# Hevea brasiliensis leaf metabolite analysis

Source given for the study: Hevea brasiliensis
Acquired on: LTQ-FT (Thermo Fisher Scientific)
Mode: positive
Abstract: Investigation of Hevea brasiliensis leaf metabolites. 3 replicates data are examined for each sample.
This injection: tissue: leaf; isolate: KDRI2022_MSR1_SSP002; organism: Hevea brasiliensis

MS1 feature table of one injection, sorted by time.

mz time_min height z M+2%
405.459 20.21 5.5e3 - -
405.448 20.21 3.9e3 - -
304.641 20.24 1.3e4 - -
236.184 20.26 1.2e4 - -
378.176 20.26 6.9e3 - -
382.029 20.26 4.8e3 - -
539.630 20.26 3.7e3 - -
311.995 20.29 1.3e4 - -
271.189 20.29 1.3e4 - -
393.083 20.31 4.2e3 - -
381.036 20.34 7.6e3 - -
415.198 20.34 5.5e3 - -
236.184 20.37 9.8e3 - -
355.102 20.37 4.7e3 - -
817.990 20.37 4.6e3 - -
812.993 20.39 6.6e3 - -
453.126 20.42 9.7e3 - -
491.336 20.45 6.6e3 - -
625.211 20.45 5.6e3 1 -
311.001 20.45 3.7e3 - -
453.128 20.47 1.4e4 - -
391.155 20.47 9.9e3 - -
391.147 20.47 9.4e3 1 -
459.145 20.47 8.4e3 - -
386.192 20.47 7.9e3 - -
405.208 20.47 6.9e3 - -
383.121 20.47 5.7e3 - -
405.459 20.47 4.9e3 - -
814.989 20.50 1.3e4 1 87
553.596 20.50 1.2e4 - -
378.176 20.50 8.6e3 - -
391.163 20.50 3.8e3 - -
609.239 20.50 3.6e3 - -
1118.723 20.53 1.7e4 - -
821.407 20.53 1.3e4 - -
540.947 20.53 1.1e4 3 -
309.991 20.53 9.7e3 - -
304.634 20.53 8.9e3 - -
491.336 20.53 8.4e3 - -
453.139 20.53 7.9e3 - -
553.931 20.53 5.7e3 - -
309.004 20.53 4.8e3 - -
626.279 20.53 3.8e3 - -
271.188 20.55 1.5e4 1 -
304.641 20.55 1.4e4 2 -
307.994 20.55 1.2e4 - -
811.903 20.55 7.5e3 - -
405.208 20.55 5.8e3 - -
816.971 20.55 3.8e3 - -
433.147 20.58 5.6e3 - -
548.213 20.60 1.1e4 - -
311.001 20.60 5.9e3 - -
415.449 20.63 4.5e3 - -
595.145 20.66 1.4e4 1 -
353.084 20.69 9.7e3 - -
324.106 20.69 9.0e3 - -
302.124 20.69 6.8e3 - -
319.150 20.69 5.7e3 - -
468.148 20.69 4.0e3 - -
311.995 20.75 1.3e4 - -
382.029 20.75 4.0e3 - -
379.038 20.78 2.1e4 - -
304.642 20.81 1.3e4 2 -
236.184 20.81 9.6e3 - -
304.635 20.81 9.5e3 2 -
561.840 20.81 4.7e3 - -
203.096 20.81 3.9e3 - -
408.185 20.87 6.3e3 - -
208.039 20.90 6.1e3 - -
379.064 20.90 4.8e3 - -
475.121 20.93 9.0e3 - -
413.138 20.93 7.8e3 - -
413.131 20.93 7.7e3 - -
844.458 20.93 4.8e3 - -
475.111 20.93 4.7e3 - -
205.094 20.96 1.9e4 1 -
657.229 20.96 1.3e4 - -
470.165 20.96 7.0e3 - -
246.123 20.96 5.5e3 - -
205.096 20.98 1.8e4 1 -
453.139 21.01 4.7e3 - -
607.265 21.03 2.3e4 1 -
433.147 21.06 2.3e4 - -
379.038 21.06 1.9e4 - -
843.456 21.06 7.4e3 - -
428.191 21.06 6.7e3 - -
371.168 21.06 5.7e3 - -
405.447 21.06 5.5e3 - -
607.241 21.06 5.1e3 - -
311.001 21.06 4.6e3 - -
433.134 21.06 3.7e3 - -
443.152 21.09 6.7e3 - -
309.004 21.09 4.9e3 - -
203.096 21.09 4.2e3 - -
540.946 21.12 8.8e3 - -
249.206 21.12 7.3e3 - -
843.439 21.12 4.4e3 - -
469.353 21.15 2.1e4 1 -
271.188 21.15 1.4e4 - -
311.995 21.15 1.3e4 - -
